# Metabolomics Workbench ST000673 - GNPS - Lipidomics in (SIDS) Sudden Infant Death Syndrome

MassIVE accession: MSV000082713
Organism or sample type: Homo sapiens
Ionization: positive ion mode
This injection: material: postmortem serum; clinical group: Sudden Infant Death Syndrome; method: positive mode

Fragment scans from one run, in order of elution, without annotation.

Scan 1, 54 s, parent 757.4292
MAJOR, 10-100%:
343.2236,437.1930,757.4274

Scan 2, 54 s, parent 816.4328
MAJOR, 10-100%:
251.1277,385.2001,402.2267,415.2095,432.2375,616.1761,617.1838,816.4264
MINOR, 0-10%:
119.0856,133.0657,281.1382,420.1863,474.2801,618.1833

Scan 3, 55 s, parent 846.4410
MAJOR, 10-100%:
415.2114,432.2376,846.4425
MINOR, 0-10%:
119.0854,135.0812,281.1386,397.2029

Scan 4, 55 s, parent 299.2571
MAJOR, 10-100%:
130.9381,187.0004,239.1316,243.0660,245.2256,263.2395,281.2483,299.2587
MINOR, 0-10%:
95.0869,147.1205,149.1356,151.1092,165.1294,235.2430,240.1385,240.2316,253.2522,257.1417

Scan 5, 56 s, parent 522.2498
MAJOR, 10-100%:
393.0873,449.1472,505.2210,522.2485
MINOR, 0-10%:
105.0711,119.0488,260.9902,265.1065,337.0235,385.1623,437.1900

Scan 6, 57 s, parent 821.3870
MAJOR, 10-100%:
407.1829,437.1934,821.3837
MINOR, 0-10%:
438.1992,453.1702,479.2439,804.5825

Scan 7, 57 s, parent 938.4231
MAJOR, 10-100%:
616.1774,938.4282
MINOR, 0-10%:
451.1664,507.2231,524.2681,614.1836,617.1861,618.1716,638.1553,639.1675

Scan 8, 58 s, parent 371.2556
MAJOR, 10-100%:
59.0633,157.0996,185.1336,268.2633,315.1366,371.2541
MINOR, 0-10%:
119.0882,133.0650,143.0838,145.1036,159.1152,175.0148,203.1409,221.1487,259.0763,335.3031,353.2095,353.2420

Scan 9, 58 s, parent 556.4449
MAJOR, 10-100%:
100.1137,161.1328,371.2264,457.2592,503.4097,521.4203,539.4268,556.4423
MINOR, 0-10%:
119.0842,133.0857,230.2449,261.1115,263.1322,347.2893,439.2497,457.2910,467.3906,485.3941

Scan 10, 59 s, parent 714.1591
MAJOR, 10-100%:
610.1443,654.1245,672.1409
MINOR, 0-10%:
251.1262,385.1967,402.2239,616.1738

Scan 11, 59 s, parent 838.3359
MAJOR, 10-100%:
594.1661,638.1567,838.3369
MINOR, 0-10%:
521.1403,617.1700,656.1470,656.1690

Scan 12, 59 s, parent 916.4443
MAJOR, 10-100%:
616.1757,617.1802,916.4365
MINOR, 0-10%:
618.1820

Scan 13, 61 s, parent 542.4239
MAJOR, 10-100%:
184.0726,230.2474,469.1230,524.3151,525.1763,525.3949
MINOR, 0-10%:
59.0515,100.1130,104.1068,115.1126,159.1380,173.1522,217.1802,275.2147,327.2045,507.3697,525.2445,540.5851

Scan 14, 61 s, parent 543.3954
MAJOR, 10-100%:
184.0712,230.2501,231.2510,456.2872,543.3971
MINOR, 0-10%:
59.0530,100.1133,129.1006,159.1368,185.0746,191.1267,426.2394,473.1602,483.2859,507.3064,526.1790,526.3956,534.8831

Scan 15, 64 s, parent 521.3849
MAJOR, 10-100%:
504.2310,512.8682,521.3875
MINOR, 0-10%:
87.0488,89.0609,119.0875,139.1154,147.1002,185.0818,249.1696,335.1271,339.2514,345.2753,448.1725,459.1730,503.4036,504.0855,513.3711

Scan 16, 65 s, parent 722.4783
MAJOR, 10-100%:
617.1801,722.4777
MINOR, 0-10%:
133.0883,175.0952,177.1130,184.0799,221.1401,291.2314,410.1640,427.2028,437.1908,616.1660,619.1563,662.1696,705.4479,705.4783,713.9574,714.4588

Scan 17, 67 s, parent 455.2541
MAJOR, 10-100%:
59.0636,455.2513
MINOR, 0-10%:
59.0849,87.0420,119.0857,143.1475,147.0991,147.1248,173.1498,223.1654,301.1390,391.3561,395.2256,397.2077,401.3411,419.3484,420.3586,446.8246

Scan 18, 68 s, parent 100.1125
MAJOR, 10-100%:
55.0578,83.0882,100.1140
MINOR, 0-10%:
53.0403,59.0711

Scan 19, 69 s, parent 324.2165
MAJOR, 10-100%:
149.0237,205.0844,279.1589,307.2186,324.2166
MINOR, 0-10%:
139.0174,223.0912,223.1086,241.1567,279.0948,282.1117,282.1774,282.1959,289.1976,289.2482,306.2618,306.2891,307.1722

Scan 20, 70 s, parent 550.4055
MAJOR, 10-100%:
119.0845,265.1055,399.1808,533.2544,533.3815,541.8922,550.4057
MINOR, 0-10%:
59.0523,119.0497,159.1349,191.1209,254.2460,255.2327,272.2594,477.2135,491.2677,507.2373,515.3759

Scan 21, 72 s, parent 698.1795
MAJOR, 10-100%:
521.1334,594.1643,638.1560,698.1763
MINOR, 0-10%:
656.1687

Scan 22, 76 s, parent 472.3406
MAJOR, 10-100%:
119.0855,455.2417,472.3409
MINOR, 0-10%:
85.0298,133.0620,161.1402,185.0781,187.0979,263.1273,279.1254,343.1784,391.3586,395.3407,401.3423,419.3463,437.2188,437.3625,455.3731

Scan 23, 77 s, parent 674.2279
MAJOR, 10-100%:
614.1808,616.1743,674.2263
MINOR, 0-10%:
555.1732,557.1522,657.3779

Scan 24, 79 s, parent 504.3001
MAJOR, 10-100%:
361.2721,362.2770,363.2805,487.1989,487.3189,504.2986
MINOR, 0-10%:
230.1425,258.1791,259.1818,297.1181,401.2345,411.2652,429.2705,431.1426,445.2186,445.2376,486.2965,487.3826

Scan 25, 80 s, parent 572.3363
MAJOR, 10-100%:
184.0723,572.3323
MINOR, 0-10%:
86.0983,88.1121,125.0017,537.4225

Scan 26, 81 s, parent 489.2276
MAJOR, 10-100%:
59.0630,416.2134,472.2952,489.2281
MINOR, 0-10%:
105.0723,119.0862,120.0909,135.0802,136.0821,171.0993,257.1741,258.1800,303.2449,392.3415,415.2008,418.3755,454.3488,472.3926

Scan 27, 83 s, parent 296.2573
MAJOR, 10-100%:
149.0227,279.1586,296.2607
MINOR, 0-10%:
58.0696,88.0777,95.0881,121.0293,153.0264,166.0083,167.1111,184.0171,195.0685,205.0876,240.0824,254.1531,278.2309,279.1851,279.2334

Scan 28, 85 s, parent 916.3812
MAJOR, 10-100%:
594.1664,638.1592,916.3818
MINOR, 0-10%:
521.1389,616.1685,630.1902,656.1720

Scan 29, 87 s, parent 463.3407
MAJOR, 10-100%:
463.3370
MINOR, 0-10%:
147.0234,183.0977,211.1314,239.1603,247.1626,257.0347,275.2019,299.2412,303.2318,342.0150,362.2296,428.3192,445.3409,446.1116,446.3322,446.3479,454.8330

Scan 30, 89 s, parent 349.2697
MAJOR, 10-100%:
267.1615,349.2721
MINOR, 0-10%:
131.0833,149.1294,165.0942,195.1311,223.1316,224.1353,254.9052,266.1447,272.2290,289.1558,296.9141,314.9255,331.2702,331.9407,331.9904,332.0164
